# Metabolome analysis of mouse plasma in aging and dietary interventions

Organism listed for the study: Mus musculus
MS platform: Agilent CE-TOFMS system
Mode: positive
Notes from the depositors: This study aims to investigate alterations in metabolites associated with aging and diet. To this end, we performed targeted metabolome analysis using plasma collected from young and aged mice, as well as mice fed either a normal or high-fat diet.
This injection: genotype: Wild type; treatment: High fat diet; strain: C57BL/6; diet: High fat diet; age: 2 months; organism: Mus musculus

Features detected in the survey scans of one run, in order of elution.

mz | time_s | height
67.271 | 1602 | 3.0e3
64.854 | 1602 | 2.2e3
425.213 | 1603 | 7.0e3
68.019 | 1603 | 4.1e3
429.320 | 1603 | 2.2e3
64.980 | 1603 | 2.6e3
129.029 | 1604 | 5.9e3
93.052 | 1604 | 3.2e3
297.239 | 1604 | 2.8e3
68.023 | 1605 | 3.9e3
64.895 | 1605 | 2.2e3
64.020 | 1605 | 2.9e3
67.266 | 1607 | 2.7e3
66.804 | 1607 | 4.0e3
116.991 | 1608 | 5.7e3
267.235 | 1608 | 2.5e3
64.016 | 1611 | 3.2e3
153.035 | 1611 | 6.3e3
66.667 | 1612 | 4.3e3
457.346 | 1613 | 2.7e3
84.073 | 1613 | 2.2e3
66.950 | 1613 | 3.3e3
51.105 | 1615 | 2.3e3
93.050 | 1617 | 3.3e3
84.963 | 1618 | 2.9e3
64.020 | 1619 | 2.7e3
107.073 | 1619 | 3.5e3
129.029 | 1622 | 5.4e3
267.235 | 1622 | 2.2e3
129.033 | 1624 | 5.6e3
66.507 | 1624 | 5.1e3
66.484 | 1625 | 5.4e3
135.024 | 1627 | 3.9e3
165.063 | 1628 | 6.2e3
162.991 | 1628 | 5.1e3
135.028 | 1628 | 3.6e3
67.474 | 1628 | 2.4e3
116.996 | 1629 | 5.3e3
137.032 | 1629 | 2.2e3
66.254 | 1629 | 8.0e3
64.738 | 1629 | 2.2e3
425.220 | 1630 | 6.6e3
64.016 | 1630 | 3.4e3
87.081 | 1631 | 2.4e3
68.014 | 1631 | 4.1e3
97.216 | 1631 | 2.5e3
84.077 | 1632 | 2.3e3
64.822 | 1632 | 2.2e3
68.081 | 1633 | 2.9e3
66.907 | 1633 | 3.4e3
197.224 | 1633 | 2.6e3
84.962 | 1635 | 3.0e3
153.031 | 1636 | 6.9e3
67.427 | 1637 | 2.4e3
67.342 | 1638 | 2.6e3
66.230 | 1639 | 8.7e3
66.884 | 1640 | 3.3e3
64.980 | 1642 | 2.6e3
67.366 | 1643 | 2.6e3
164.985 | 1643 | 2.4e3
67.418 | 1643 | 2.3e3
87.080 | 1643 | 2.6e3
66.625 | 1645 | 4.7e3
66.418 | 1645 | 5.8e3
129.033 | 1645 | 5.5e3
107.073 | 1645 | 3.9e3
83.149 | 1645 | 2.8e3
197.229 | 1646 | 2.3e3
66.456 | 1647 | 5.7e3
97.171 | 1647 | 5.4e3
66.729 | 1647 | 4.0e3
151.099 | 1647 | 3.5e3
297.246 | 1648 | 2.6e3
116.986 | 1649 | 6.0e3
67.560 | 1649 | 2.3e3
66.230 | 1649 | 8.4e3
84.962 | 1651 | 3.1e3
67.465 | 1652 | 2.3e3
66.785 | 1653 | 4.0e3
64.017 | 1654 | 3.3e3
457.354 | 1654 | 3.0e3
87.079 | 1654 | 2.8e3
67.550 | 1654 | 2.2e3
369.302 | 1655 | 4.6e3
116.996 | 1657 | 5.8e3
67.437 | 1657 | 2.3e3
66.282 | 1658 | 7.5e3
67.460 | 1658 | 2.4e3
107.069 | 1659 | 3.6e3
84.962 | 1659 | 2.5e3
66.663 | 1659 | 4.3e3
66.926 | 1659 | 3.2e3
457.346 | 1660 | 2.6e3
68.997 | 1661 | 5.9e3
51.106 | 1661 | 2.3e3
66.024 | 1661 | 8.7e3
66.301 | 1663 | 7.1e3
66.503 | 1663 | 5.3e3
129.029 | 1663 | 5.2e3
66.634 | 1663 | 4.6e3
97.172 | 1663 | 4.1e3
97.216 | 1663 | 2.5e3
66.823 | 1664 | 3.8e3
67.021 | 1664 | 3.3e3
83.149 | 1664 | 2.5e3
135.024 | 1665 | 3.1e3
67.209 | 1665 | 3.1e3
297.239 | 1665 | 2.7e3
68.075 | 1666 | 2.7e3
197.229 | 1666 | 2.2e3
107.073 | 1667 | 3.6e3
66.249 | 1669 | 7.8e3
93.049 | 1670 | 3.0e3
377.323 | 1670 | 3.0e3
116.991 | 1671 | 5.5e3
429.320 | 1672 | 2.2e3
129.033 | 1673 | 5.6e3
66.029 | 1674 | 8.6e3
116.986 | 1674 | 5.2e3
377.330 | 1674 | 3.0e3
67.257 | 1674 | 2.9e3
66.277 | 1675 | 7.5e3
66.296 | 1675 | 7.1e3
135.024 | 1675 | 3.6e3
297.246 | 1675 | 2.6e3
66.230 | 1676 | 8.2e3
66.842 | 1676 | 3.8e3
97.173 | 1677 | 3.8e3
68.020 | 1679 | 4.0e3
97.170 | 1679 | 3.9e3
67.493 | 1679 | 2.2e3
135.028 | 1681 | 3.9e3
84.962 | 1681 | 3.6e3
93.053 | 1681 | 3.0e3
116.996 | 1683 | 5.2e3
165.014 | 1684 | 2.5e3
64.895 | 1684 | 2.4e3
66.907 | 1685 | 3.5e3
93.049 | 1685 | 3.1e3
66.024 | 1687 | 8.7e3
297.239 | 1687 | 2.6e3
66.615 | 1687 | 4.7e3
67.290 | 1687 | 2.8e3
87.081 | 1687 | 2.7e3
267.229 | 1689 | 2.9e3
66.926 | 1689 | 3.3e3
197.224 | 1689 | 2.4e3
129.029 | 1690 | 6.2e3
297.246 | 1690 | 2.5e3
161.059 | 1690 | 2.3e3
65.968 | 1691 | 9.2e3
67.493 | 1691 | 2.2e3
64.789 | 1691 | 2.2e3
135.023 | 1691 | 3.3e3
64.928 | 1692 | 2.2e3
66.254 | 1693 | 8.4e3
66.794 | 1694 | 3.8e3
67.205 | 1694 | 3.1e3
457.347 | 1694 | 2.7e3
66.019 | 1695 | 9.0e3
165.015 | 1695 | 2.6e3
164.985 | 1695 | 2.4e3
66.277 | 1695 | 7.3e3
66.644 | 1695 | 4.5e3
67.182 | 1696 | 3.6e3
84.959 | 1696 | 2.5e3
68.067 | 1696 | 2.3e3
66.230 | 1697 | 8.2e3
93.049 | 1697 | 3.0e3
116.991 | 1699 | 6.0e3
84.961 | 1699 | 2.9e3
134.039 | 1699 | 2.8e3
297.246 | 1701 | 2.6e3
66.747 | 1702 | 4.0e3
135.024 | 1702 | 3.4e3
66.488 | 1703 | 5.4e3
68.023 | 1705 | 4.1e3
93.053 | 1705 | 3.1e3
117.010 | 1705 | 2.5e3
66.230 | 1705 | 8.2e3
425.213 | 1707 | 7.1e3
68.072 | 1707 | 2.4e3
65.991 | 1709 | 9.1e3
153.036 | 1709 | 6.4e3
107.073 | 1709 | 3.8e3
197.224 | 1711 | 2.4e3
84.077 | 1711 | 2.2e3
68.067 | 1711 | 2.9e3
66.545 | 1712 | 5.0e3
68.018 | 1712 | 4.0e3
129.029 | 1713 | 5.1e3
67.314 | 1713 | 2.6e3
116.996 | 1713 | 4.8e3
93.049 | 1714 | 3.2e3
64.914 | 1714 | 2.3e3
66.879 | 1715 | 3.5e3
197.229 | 1715 | 2.2e3
97.171 | 1717 | 6.1e3
66.908 | 1717 | 3.5e3
377.330 | 1717 | 3.4e3
64.886 | 1717 | 2.2e3
267.235 | 1717 | 2.2e3
457.354 | 1717 | 2.9e3
64.849 | 1718 | 2.2e3
66.230 | 1719 | 8.5e3
66.710 | 1719 | 4.1e3
153.031 | 1720 | 7.2e3
129.033 | 1720 | 5.6e3
67.021 | 1721 | 3.1e3
66.024 | 1722 | 8.8e3
87.080 | 1722 | 2.5e3
66.262 | 1723 | 8.0e3
66.959 | 1725 | 3.3e3
67.422 | 1725 | 2.4e3
65.968 | 1725 | 9.1e3
64.020 | 1725 | 2.8e3
66.855 | 1727 | 3.5e3
297.239 | 1728 | 2.9e3
51.106 | 1728 | 2.4e3
66.408 | 1729 | 6.0e3
68.020 | 1730 | 4.2e3
66.964 | 1730 | 3.2e3
64.937 | 1731 | 2.3e3
197.229 | 1731 | 2.4e3
66.253 | 1732 | 7.7e3
93.049 | 1732 | 2.9e3
267.235 | 1732 | 2.2e3
67.626 | 1732 | 2.2e3
129.033 | 1733 | 5.5e3
107.069 | 1733 | 4.0e3
67.195 | 1733 | 3.0e3
197.224 | 1733 | 2.2e3
66.644 | 1734 | 4.6e3
369.302 | 1734 | 4.5e3
203.078 | 1734 | 2.4e3
165.063 | 1735 | 6.7e3
163.987 | 1735 | 2.6e3
135.028 | 1735 | 3.2e3
68.072 | 1735 | 2.7e3
107.073 | 1737 | 3.9e3
93.053 | 1739 | 3.4e3
297.246 | 1739 | 2.8e3
87.080 | 1740 | 2.7e3
84.962 | 1741 | 3.0e3
101.009 | 1741 | 2.4e3
457.353 | 1741 | 2.9e3
65.968 | 1743 | 9.1e3
66.371 | 1743 | 6.2e3
97.216 | 1743 | 2.6e3
66.907 | 1745 | 3.5e3
129.033 | 1745 | 5.4e3
67.026 | 1745 | 3.1e3
385.292 | 1746 | 2.9e3
68.072 | 1747 | 2.7e3
67.456 | 1747 | 2.3e3
66.230 | 1748 | 8.4e3
165.059 | 1748 | 5.6e3
67.323 | 1748 | 2.5e3
66.752 | 1749 | 4.0e3
182.033 | 1749 | 3.6e3
161.054 | 1750 | 2.6e3
66.926 | 1751 | 3.3e3
83.150 | 1751 | 2.4e3
66.813 | 1752 | 3.9e3
369.296 | 1753 | 4.2e3
116.996 | 1753 | 5.4e3
377.323 | 1753 | 3.2e3
66.945 | 1754 | 3.3e3
197.229 | 1754 | 2.5e3
87.077 | 1754 | 2.5e3
267.235 | 1754 | 2.3e3
64.951 | 1754 | 2.3e3
97.203 | 1755 | 2.5e3
267.229 | 1755 | 2.3e3
165.063 | 1756 | 6.2e3
135.024 | 1756 | 4.0e3
66.974 | 1756 | 3.1e3
84.963 | 1757 | 3.3e3
377.330 | 1757 | 3.0e3
93.050 | 1757 | 3.1e3
64.844 | 1757 | 2.2e3
66.851 | 1759 | 3.8e3
66.380 | 1759 | 6.0e3
67.026 | 1759 | 3.2e3
67.451 | 1759 | 2.4e3
67.418 | 1759 | 2.3e3
68.020 | 1760 | 4.1e3
297.239 | 1762 | 3.1e3
425.213 | 1763 | 7.0e3
67.162 | 1763 | 3.5e3
68.072 | 1763 | 2.9e3
87.080 | 1763 | 2.8e3
197.224 | 1763 | 2.4e3
369.302 | 1765 | 4.5e3
66.512 | 1765 | 5.2e3
67.021 | 1765 | 3.3e3
165.014 | 1765 | 2.9e3
116.991 | 1766 | 6.4e3
84.959 | 1766 | 3.5e3
164.985 | 1766 | 2.8e3
64.863 | 1766 | 2.4e3
66.775 | 1767 | 3.7e3
297.246 | 1767 | 2.7e3
165.063 | 1767 | 6.7e3
165.059 | 1769 | 5.9e3
457.347 | 1769 | 2.7e3
107.069 | 1771 | 4.4e3
421.355 | 1771 | 2.6e3
67.475 | 1771 | 2.3e3
67.437 | 1771 | 2.3e3
66.348 | 1772 | 6.4e3
129.033 | 1772 | 5.7e3
369.296 | 1772 | 4.6e3
64.016 | 1773 | 3.3e3
267.229 | 1773 | 2.5e3
66.024 | 1774 | 8.6e3
134.039 | 1774 | 2.9e3
197.224 | 1774 | 2.2e3
67.409 | 1775 | 2.3e3
369.302 | 1775 | 4.6e3
84.077 | 1776 | 2.3e3
84.963 | 1777 | 3.2e3
107.073 | 1779 | 3.5e3
122.059 | 1779 | 2.9e3
93.053 | 1779 | 3.2e3
97.212 | 1781 | 3.6e3
111.991 | 1781 | 2.3e3
68.015 | 1781 | 4.0e3
64.951 | 1782 | 2.2e3
66.705 | 1784 | 4.0e3
87.078 | 1784 | 2.4e3
135.024 | 1785 | 3.5e3
66.889 | 1785 | 3.5e3
67.361 | 1785 | 2.5e3
165.063 | 1786 | 6.0e3
84.960 | 1786 | 3.3e3
165.015 | 1786 | 2.6e3
116.991 | 1787 | 6.2e3
66.827 | 1787 | 3.9e3
135.028 | 1787 | 3.4e3
153.035 | 1787 | 6.4e3
66.029 | 1788 | 8.7e3
429.320 | 1789 | 2.4e3
66.230 | 1789 | 8.0e3
197.229 | 1789 | 2.3e3
66.639 | 1790 | 4.4e3
369.296 | 1790 | 4.1e3
64.017 | 1790 | 3.3e3
84.073 | 1791 | 2.2e3
164.985 | 1791 | 2.2e3
67.323 | 1793 | 2.5e3
66.399 | 1794 | 5.9e3
116.996 | 1795 | 5.1e3
64.980 | 1795 | 2.6e3
68.020 | 1796 | 4.3e3
67.527 | 1796 | 2.2e3
67.361 | 1797 | 2.6e3
457.354 | 1797 | 3.0e3
369.296 | 1798 | 4.4e3
67.446 | 1798 | 2.4e3
66.922 | 1799 | 3.4e3
129.029 | 1801 | 5.5e3
107.069 | 1801 | 3.8e3
377.330 | 1801 | 3.2e3
153.036 | 1802 | 6.9e3
116.986 | 1802 | 5.5e3
111.991 | 1802 | 2.4e3
369.302 | 1803 | 4.2e3
66.691 | 1803 | 4.2e3
83.149 | 1803 | 2.9e3
165.059 | 1803 | 5.5e3
135.028 | 1803 | 3.2e3
66.479 | 1804 | 5.3e3
67.219 | 1804 | 3.0e3
135.024 | 1806 | 3.2e3
93.049 | 1806 | 3.0e3
97.171 | 1809 | 7.7e3
129.033 | 1809 | 5.4e3
51.106 | 1809 | 2.4e3
73.063 | 1811 | 6.4e3
457.354 | 1812 | 2.9e3
93.052 | 1813 | 3.1e3
67.574 | 1813 | 2.2e3
66.644 | 1813 | 4.6e3
369.302 | 1813 | 4.2e3
67.219 | 1813 | 2.9e3
161.059 | 1813 | 2.5e3
67.474 | 1814 | 2.3e3
66.757 | 1815 | 3.8e3
67.179 | 1815 | 3.4e3
197.230 | 1815 | 2.3e3
369.296 | 1817 | 4.2e3
64.877 | 1817 | 2.3e3
64.845 | 1817 | 2.3e3
116.986 | 1817 | 5.2e3
135.023 | 1818 | 3.2e3
93.049 | 1818 | 2.8e3
377.330 | 1819 | 3.2e3
107.069 | 1820 | 3.7e3
64.905 | 1820 | 2.4e3
